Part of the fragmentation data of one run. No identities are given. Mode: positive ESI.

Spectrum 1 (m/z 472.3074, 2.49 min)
- DOMINANT: 195.1217 235.0924 267.0679 367.1062 455.2440 456.2469
- INTERMEDIATE: 349.2176 407.1180 433.1481 470.1964

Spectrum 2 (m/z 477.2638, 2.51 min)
- DOMINANT: 156.0010 160.1336 233.1465 299.9186 315.0453 371.1666 414.2682 457.2909 474.2749 475.2698

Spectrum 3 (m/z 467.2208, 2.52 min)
- DOMINANT: 126.0613 164.9192 165.0675 175.1267 202.0937 267.1620 299.1526 355.1330 404.1316 465.2623

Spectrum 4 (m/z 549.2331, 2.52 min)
- DOMINANT: 178.0967 257.0552 332.1308 469.0819 473.2766 513.2468 521.2580 537.6373 546.6080 547.2550

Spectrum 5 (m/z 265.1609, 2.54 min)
- DOMINANT: 111.0438 121.0424 129.0665 131.0844 139.0326 158.0710 160.0488 189.1633 247.1390 263.1955

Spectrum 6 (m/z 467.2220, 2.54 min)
- DOMINANT: 110.0582 209.1307 265.1395 267.1459 328.6944 345.1053 354.8408 356.6877 389.1938 405.1447

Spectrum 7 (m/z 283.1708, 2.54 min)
- DOMINANT: 112.0295 153.0990 178.0756 193.0822 202.0768 225.1098 243.0868 251.0862 265.1382 281.1347

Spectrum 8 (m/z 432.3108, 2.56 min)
- DOMINANT: 415.2524
- INTERMEDIATE: 133.0853 177.1125 416.2548
- MINOR: 221.1372 309.1887 353.2121 371.2319 417.2595 421.2732

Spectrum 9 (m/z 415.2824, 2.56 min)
- DOMINANT: 131.0730 133.0860 138.9552 177.1130 221.1344 222.1487 243.1427 348.2105 371.2255 376.1603

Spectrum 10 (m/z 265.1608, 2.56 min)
- DOMINANT: 99.0451 119.0886 136.0058 158.1111 159.0860 183.1185 207.1038 213.1217 216.0657 239.0391

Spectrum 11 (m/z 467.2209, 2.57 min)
- DOMINANT: 204.0365 209.0818 251.9819 282.0809 345.9378 360.1087 375.8709 379.1731 395.0776 451.2048

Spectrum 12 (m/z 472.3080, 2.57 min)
- DOMINANT: 455.2462 456.2478
- INTERMEDIATE: 133.0995 261.1237 305.1561 354.2176 360.9022 412.6824 415.2528 423.7685

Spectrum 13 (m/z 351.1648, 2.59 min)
- DOMINANT: 119.0561 136.0755 137.0266 239.0977 282.0743 296.0885 317.2574 324.1642 325.7427 345.8010

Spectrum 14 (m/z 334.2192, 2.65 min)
- DOMINANT: 110.0374 155.1250 160.1311 176.0921 215.1209 239.1284 247.1620 328.2005 332.2038 334.2163

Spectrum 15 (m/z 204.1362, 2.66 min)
- DOMINANT: 158.1159 186.1115
- INTERMEDIATE: 113.0197 139.9659 157.1093 159.1156 160.1230 171.0972 198.8984 202.1838

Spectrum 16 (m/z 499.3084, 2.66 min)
- DOMINANT: 120.0614 137.0594 155.0719 191.0997 219.1189 251.1434 271.0953 343.1157 390.2430 455.2680

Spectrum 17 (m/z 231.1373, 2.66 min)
- DOMINANT: 105.0821 127.0488 151.1140 154.9837 167.0655 190.1995 190.9593 213.1081 215.1306 229.0908

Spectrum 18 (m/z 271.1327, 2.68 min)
- DOMINANT: 80.9170 158.9957 191.0677 201.0202 203.0711 211.1647 212.0042 235.2329 247.1036 269.1193

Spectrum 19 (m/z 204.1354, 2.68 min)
- DOMINANT: 105.8813 153.1557 158.1171 163.1149 164.0083 165.0804 186.1117 191.0622 194.0780 202.1798

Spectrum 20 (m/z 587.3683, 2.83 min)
- DOMINANT: 133.0903 138.0676 177.1128 193.0204 221.1389 308.1498 437.2585 522.7409 582.6622 585.6400

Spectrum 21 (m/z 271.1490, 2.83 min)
- DOMINANT: 110.0729 133.0857 153.0720 158.9606 213.0603 223.1554 237.0832 240.0526 262.0733 269.1447

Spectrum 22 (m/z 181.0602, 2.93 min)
- DOMINANT: 95.9697 122.9990 124.0873 128.9378 136.0709 155.0755 168.9046
- INTERMEDIATE: 115.0834

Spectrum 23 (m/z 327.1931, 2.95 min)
- DOMINANT: 75.8831 197.1074 241.1358 293.2074 295.1471 305.1593 316.1791 316.6763 316.7020 325.2003

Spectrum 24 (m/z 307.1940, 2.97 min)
- DOMINANT: 133.0884 144.0795 177.1052 199.1252 221.1370 232.1299 260.0893 296.1833 296.6824 305.1368

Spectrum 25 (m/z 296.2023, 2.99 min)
- DOMINANT: 102.0644 133.0821 153.0376 160.1333 161.1354 177.1115 193.1338 199.1259 219.0953 294.2467

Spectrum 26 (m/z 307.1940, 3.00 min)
- DOMINANT: 90.9715 105.0679 133.0858 137.0639 144.0747 210.1249 287.1507 287.1878 296.1809 296.6909

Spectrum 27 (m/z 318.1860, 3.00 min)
- DOMINANT: 153.0819 155.0631 232.1481 253.0700 273.0825 288.6804 299.1406 307.1690 307.6758 308.6795

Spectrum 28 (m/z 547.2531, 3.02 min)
- DOMINANT: 121.0665 147.0603 210.1161 228.1266 285.1292 357.1726 490.5284 492.0944 542.0026 545.6829

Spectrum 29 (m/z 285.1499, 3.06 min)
- DOMINANT: 149.0652 153.1038 159.0808 181.0515 189.0810 201.1244 209.0844 251.1325 265.1619 283.1542

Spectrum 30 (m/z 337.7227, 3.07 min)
- DOMINANT: 133.0858 188.0956 318.1954 329.1839 329.6851
- INTERMEDIATE: 144.0785 166.0911 233.0670 243.1455 251.2461

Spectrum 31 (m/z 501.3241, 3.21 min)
- DOMINANT: 109.0665 133.0818 151.0946 360.2072 382.2283 419.2366 448.2579 470.2744 490.2603 498.2523

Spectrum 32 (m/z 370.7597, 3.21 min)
- DOMINANT: 133.0808 133.1038 211.1657 324.0954 341.7193 351.1967 353.1590 362.2220 362.7413 364.7339

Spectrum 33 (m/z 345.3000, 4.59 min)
- DOMINANT: 226.2131
- INTERMEDIATE: 98.0589 126.9070 131.9786 135.0415 135.9867 150.8439 227.2178 287.1919 339.6873

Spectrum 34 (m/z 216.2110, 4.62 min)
- DOMINANT: 113.0192 154.1295 155.1392 169.0583 169.1134 188.0885 198.1853 199.1727

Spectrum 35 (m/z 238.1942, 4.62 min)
- DOMINANT: 111.0182 114.9612 157.1909 163.0736 172.0532 197.9976 210.1125 211.0771 223.1366 235.0702

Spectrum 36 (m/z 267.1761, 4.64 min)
- DOMINANT: 93.0670 113.0677 119.0858 155.0423 167.0568 177.0034 189.0930 237.1462 249.1510 252.2049

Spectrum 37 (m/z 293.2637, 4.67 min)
- DOMINANT: 131.9464 142.1158 149.0914 155.8711 160.1321 161.1315 168.0538 211.0722 215.1440 259.2059

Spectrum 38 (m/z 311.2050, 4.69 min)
- DOMINANT: 125.0953 155.1169 188.9356 193.1247 203.0335 203.1356 249.1741 249.2275 252.0600 271.2690

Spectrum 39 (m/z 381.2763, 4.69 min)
- DOMINANT: 94.0933 126.1593 219.1120 223.1962 242.1065 271.9152 319.1873 320.2121 361.2110 373.2197

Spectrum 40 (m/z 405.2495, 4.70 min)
- DOMINANT: 121.0379 149.0625 191.1165 245.1163 282.0431 345.4111 347.2444 353.1210 403.2309 403.3427

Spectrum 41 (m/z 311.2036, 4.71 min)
- DOMINANT: 105.0654 130.9997 149.0965 183.0682 219.1357 271.1247 283.1338 292.1522 293.0816 309.1591

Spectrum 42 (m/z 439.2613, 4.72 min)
- DOMINANT: 109.0663 124.0800 135.0022 306.2164 318.2921 323.2285 347.0258 381.1780 399.2924 437.2603

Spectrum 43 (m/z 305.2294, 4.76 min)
- DOMINANT: 91.0529 172.0953 201.0030 223.0985 229.1163 235.1745 244.9953 245.0713 263.1629 289.2143

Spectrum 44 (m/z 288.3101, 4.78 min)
- DOMINANT: 96.0203 106.0893 112.0273 157.1041 240.2279 250.7511 254.2431 272.2560 273.1966 286.2978

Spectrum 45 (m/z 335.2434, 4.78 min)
- DOMINANT: 221.1144 228.0784 243.0152 244.9918 263.1598 275.7425 283.1579 283.7677 289.1332 291.0246

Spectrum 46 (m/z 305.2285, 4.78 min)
- DOMINANT: 122.8488 144.9154 175.0240 178.1313 205.1179 225.1454 248.1360 257.1541 268.1094 284.1601

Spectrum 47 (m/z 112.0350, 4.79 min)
- DOMINANT: 89.5062

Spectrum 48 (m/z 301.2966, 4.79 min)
- DOMINANT: 122.0582 139.0090 185.8495 205.1122 221.1588 239.0850 240.2297 245.1232 258.9027 271.1780

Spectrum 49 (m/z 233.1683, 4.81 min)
- DOMINANT: 161.0194 173.0836 177.8285 202.1161 210.0956 217.1373 231.0997 231.1360 231.1662 231.1874

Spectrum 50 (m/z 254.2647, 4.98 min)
- DOMINANT: 78.1112 97.0976 124.9886 184.1033 188.1241 199.9572 224.1666 235.1345 238.2298 252.1328

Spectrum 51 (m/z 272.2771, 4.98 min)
- DOMINANT: 159.1232 159.8244 224.1844 254.2455 255.2536
- INTERMEDIATE: 100.9932 109.1017 130.9951 183.1702 265.1679

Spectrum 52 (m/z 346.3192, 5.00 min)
- DOMINANT: 227.1998
- INTERMEDIATE: 99.9879 127.0396 171.1046 186.9116 228.2008 241.2375 285.0966 316.2684 328.1962

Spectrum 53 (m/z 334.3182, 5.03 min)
- DOMINANT: 94.0395 98.9815 115.0340 121.1189 153.1752 171.1359 257.1220 271.1286 316.2841 317.2853

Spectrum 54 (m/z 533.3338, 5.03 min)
- DOMINANT: 123.0716 124.0775 177.0570 254.1469 318.1647 332.6675 362.8930 442.1694 530.9667 531.2960

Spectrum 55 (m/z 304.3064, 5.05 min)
- DOMINANT: 125.0956 140.9562 213.1673 244.0461 253.0314 265.9920 267.1943 268.2636 269.2575 286.2697

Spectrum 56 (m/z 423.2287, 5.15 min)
- DOMINANT: 421.2516 423.2306
- INTERMEDIATE: 132.1023 166.0865 189.0754 255.9712 263.1886 303.2152 329.2280 362.1501

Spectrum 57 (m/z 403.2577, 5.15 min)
- DOMINANT: 77.9091 171.1349 185.1310 189.0645 234.1135 303.7040 392.7346 400.7257 401.2129 401.7079

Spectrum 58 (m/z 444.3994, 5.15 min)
- DOMINANT: 111.0813 119.0840 171.1374 308.0862 326.2845 331.7207 352.1947 352.9944 391.1940 442.2390

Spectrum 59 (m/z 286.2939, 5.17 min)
- DOMINANT: 145.0662 163.1527 187.1531 214.1039 223.1579 268.2641 269.2639
- INTERMEDIATE: 95.0806 169.1526 263.1370

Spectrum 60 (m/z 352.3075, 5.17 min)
- DOMINANT: 122.0669 180.0753 189.0426 225.1124 241.1572 261.2840 295.1194 307.1728 317.1609 336.1831

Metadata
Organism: Homo sapiens
Instrument: maXis
Preparation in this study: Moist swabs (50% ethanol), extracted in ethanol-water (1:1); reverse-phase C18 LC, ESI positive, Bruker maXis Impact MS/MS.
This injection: extract: ethanol-water (1:1); method: electrospray ionization (positive), C18 reverse phase, maXis Impact; material: skin swab; clinical group: healthy
Project: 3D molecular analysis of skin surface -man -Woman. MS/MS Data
